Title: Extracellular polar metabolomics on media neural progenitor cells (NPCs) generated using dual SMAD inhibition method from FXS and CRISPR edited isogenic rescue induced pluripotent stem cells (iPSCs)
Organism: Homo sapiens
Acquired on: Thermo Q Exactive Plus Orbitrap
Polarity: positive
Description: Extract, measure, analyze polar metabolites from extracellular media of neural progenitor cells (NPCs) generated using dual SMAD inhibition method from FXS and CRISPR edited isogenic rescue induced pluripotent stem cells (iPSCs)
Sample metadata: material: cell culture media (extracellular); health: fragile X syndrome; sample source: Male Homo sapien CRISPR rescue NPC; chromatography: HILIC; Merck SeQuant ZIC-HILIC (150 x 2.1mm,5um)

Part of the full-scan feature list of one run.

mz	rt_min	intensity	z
115.087	4.60	1.3e6	-
111.092	4.60	1.1e6	-
73.077	4.60	8.3e5	-
100.112	4.60	6.0e5	-
83.061	4.60	5.1e5	-
114.066	4.63	2.1e6	1
131.118	4.63	1.9e6	-
90.092	4.63	1.6e6	1
104.071	4.63	1.5e6	-
72.081	4.63	1.3e6	-
137.046	4.63	5.1e5	-
166.072	4.65	1.1e6	1
105.102	4.70	4.3e6	-
72.081	4.72	1.3e6	1
118.065	4.72	1.0e6	-
103.054	4.75	4.7e6	-
127.087	4.75	1.2e6	-
141.102	4.75	1.1e6	-
126.103	4.75	7.4e5	-
247.166	4.75	6.2e5	-
91.055	4.75	6.2e5	-
86.060	4.75	4.9e5	-
156.042	4.77	1.1e6	-
166.086	4.82	9.7e7	1
120.081	4.82	9.7e7	1
118.065	4.82	3.0e6	1
168.069	4.82	2.6e6	-
144.081	4.82	1.8e6	1
149.060	4.82	1.3e6	1
194.084	4.82	1.1e6	1
131.049	4.82	1.0e6	1
210.050	4.82	7.0e5	-
104.058	4.82	6.8e5	-
190.086	4.84	9.5e5	-
107.049	4.84	8.5e5	-
234.077	4.87	2.2e6	-
166.093	4.87	6.3e5	-
120.076	4.87	5.6e5	-
171.113	4.89	4.0e6	1
250.050	4.89	3.0e6	-
104.071	4.89	1.7e6	-
276.144	4.89	1.0e6	1
180.138	4.89	6.0e5	1
294.154	4.92	1.8e6	1
140.118	4.92	1.4e6	-
115.087	4.92	9.8e5	-
88.076	4.94	8.1e6	1
277.113	4.94	6.7e5	1
139.098	4.99	1.4e6	1
104.118	4.99	1.4e6	-
113.107	5.01	4.5e6	-
115.087	5.01	1.2e6	-
111.092	5.01	1.2e6	-
87.092	5.01	9.3e5	-
112.087	5.01	9.2e5	-
253.121	5.03	5.2e5	-
74.097	5.06	5.8e6	1
194.102	5.06	2.0e6	-
115.123	5.06	5.8e5	-
250.079	5.06	5.3e5	-
137.046	5.08	4.8e5	-
224.128	5.11	1.5e6	1
97.076	5.11	6.2e5	-
88.112	5.11	5.6e5	-
118.086	5.13	2.2e7	1
112.051	5.13	7.1e6	1
131.118	5.13	1.9e6	-
72.081	5.13	1.7e6	-
129.102	5.13	9.2e5	-
130.123	5.13	5.6e5	-
105.102	5.15	5.3e6	-
139.123	5.15	6.6e5	-
104.118	5.20	1.4e6	-
95.061	5.22	1.1e6	-
194.117	5.22	1.0e6	-
126.103	5.22	9.1e5	-
138.102	5.25	1.7e6	-
119.090	5.25	1.1e6	-
127.087	5.25	1.1e6	-
74.097	5.27	5.7e6	-
124.087	5.27	3.7e6	-
132.102	5.32	7.1e7	1
86.097	5.32	3.1e7	1
212.095	5.32	1.7e7	1
144.102	5.32	7.3e5	-
343.200	5.37	4.1e6	1
360.179	5.37	2.7e6	-
342.216	5.37	1.0e6	-
327.205	5.37	8.0e5	-
235.074	5.37	5.0e5	-
262.091	5.41	5.8e5	-
285.166	5.44	6.0e5	-
739.282	5.44	5.3e5	-
277.061	5.46	1.1e7	-
86.097	5.46	6.9e6	-
515.160	5.46	4.9e6	1
204.123	5.46	1.7e6	-
753.257	5.46	1.3e6	-
279.059	5.46	9.2e5	-
297.158	5.46	6.2e5	-
